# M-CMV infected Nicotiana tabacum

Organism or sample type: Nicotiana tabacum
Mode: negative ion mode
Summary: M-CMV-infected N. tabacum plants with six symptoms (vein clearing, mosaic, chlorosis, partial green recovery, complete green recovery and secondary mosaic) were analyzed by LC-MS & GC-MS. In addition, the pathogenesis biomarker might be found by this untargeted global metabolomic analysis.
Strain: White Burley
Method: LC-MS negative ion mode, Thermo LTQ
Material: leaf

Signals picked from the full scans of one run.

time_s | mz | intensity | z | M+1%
251 | 943.3 | 1.2e3 | - | -
251 | 890.0 | 9.5e2 | - | -
252 | 459.3 | 1.7e3 | - | -
252 | 270.3 | 1.0e3 | - | -
252 | 455.1 | 9.5e2 | - | -
252 | 662.2 | 9.1e2 | - | -
252 | 645.3 | 6.6e2 | - | -
252 | 153.2 | 6.0e3 | - | -
252 | 154.2 | 3.9e3 | - | -
252 | 489.4 | 3.1e3 | - | -
252 | 542.9 | 1.3e3 | - | -
252 | 298.5 | 1.3e3 | - | -
252 | 469.3 | 1.0e3 | - | -
253 | 144.2 | 3.4e3 | - | -
253 | 849.4 | 2.1e3 | - | -
253 | 433.2 | 2.0e3 | 1 | 41
253 | 405.3 | 1.4e3 | - | -
253 | 208.1 | 1.1e3 | - | -
253 | 296.4 | 7.6e2 | - | -
253 | 785.1 | 6.7e2 | - | -
253 | 991.7 | 6.5e2 | - | -
253 | 275.3 | 5.7e3 | - | -
253 | 323.3 | 3.7e3 | - | -
253 | 403.1 | 3.5e3 | - | -
253 | 228.7 | 3.4e3 | - | -
253 | 731.5 | 8.2e2 | - | -
253 | 667.1 | 6.7e2 | - | -
253 | 275.1 | 4.1e3 | - | -
253 | 231.0 | 2.5e3 | - | -
253 | 221.0 | 1.0e3 | - | -
253 | 503.1 | 9.5e2 | - | -
253 | 817.3 | 8.6e2 | - | -
253 | 237.0 | 7.7e2 | - | -
253 | 659.5 | 6.8e2 | - | -
253 | 642.7 | 6.7e2 | - | -
254 | 427.5 | 2.0e3 | 1 | 31
254 | 264.4 | 1.6e3 | - | -
254 | 467.4 | 1.2e3 | - | -
254 | 421.1 | 8.6e2 | - | -
254 | 354.3 | 7.5e2 | - | -
254 | 264.9 | 3.0e3 | 1 | 23
254 | 250.2 | 1.4e3 | - | -
254 | 271.3 | 1.4e3 | - | -
254 | 272.5 | 1.4e3 | - | -
254 | 252.4 | 9.2e2 | - | -
254 | 826.4 | 8.8e2 | - | -
254 | 616.5 | 7.6e2 | - | -
254 | 379.1 | 7.5e2 | - | -
255 | 376.3 | 2.0e3 | - | -
255 | 366.2 | 9.6e2 | - | -
255 | 344.4 | 8.3e2 | - | -
255 | 417.3 | 8.1e2 | - | -
255 | 607.3 | 6.8e2 | - | -
255 | 435.2 | 1.0e3 | - | -
255 | 222.2 | 9.8e2 | - | -
255 | 440.3 | 8.7e2 | - | -
255 | 535.5 | 8.1e2 | - | -
255 | 521.2 | 6.7e2 | - | -
256 | 223.1 | 2.5e3 | - | -
256 | 326.4 | 1.6e3 | - | -
256 | 280.5 | 1.2e3 | - | -
256 | 487.1 | 9.8e2 | - | -
256 | 626.8 | 7.9e2 | - | -
256 | 434.7 | 7.6e2 | - | -
256 | 341.2 | 5.1e3 | 1 | 20
256 | 356.4 | 2.3e3 | - | -
256 | 273.1 | 2.2e3 | - | -
256 | 340.4 | 1.5e3 | - | -
256 | 371.2 | 1.5e3 | - | -
256 | 195.0 | 1.3e3 | - | -
256 | 357.2 | 1.2e3 | - | -
256 | 491.2 | 9.3e2 | - | -
256 | 397.0 | 8.5e2 | - | -
256 | 660.5 | 7.8e2 | - | -
256 | 531.3 | 7.3e2 | - | -
256 | 639.5 | 7.0e2 | - | -
256 | 424.9 | 6.9e2 | - | -
256 | 479.0 | 6.6e2 | - | -
257 | 821.4 | 3.9e3 | 1 | 54
257 | 325.3 | 3.7e3 | - | -
257 | 356.7 | 2.9e3 | - | -
257 | 324.6 | 1.3e3 | - | -
257 | 455.1 | 9.1e2 | - | -
257 | 360.9 | 7.5e2 | - | -
257 | 623.0 | 7.3e2 | - | -
257 | 300.3 | 6.7e2 | - | -
257 | 153.1 | 4.9e3 | - | -
257 | 214.2 | 3.0e3 | - | -
257 | 689.3 | 1.6e3 | 1 | 47
257 | 833.3 | 1.3e3 | 1 | 66
257 | 579.5 | 9.0e2 | - | -
257 | 413.3 | 7.8e2 | - | -
258 | 215.0 | 3.0e3 | - | -
258 | 689.7 | 1.3e3 | 1 | 56
258 | 541.4 | 1.3e3 | - | -
258 | 714.6 | 1.1e3 | - | -
258 | 471.4 | 7.2e2 | - | -
258 | 967.4 | 2.6e3 | 1 | 92
258 | 618.5 | 1.8e3 | 1 | 60
258 | 351.2 | 1.1e3 | - | -
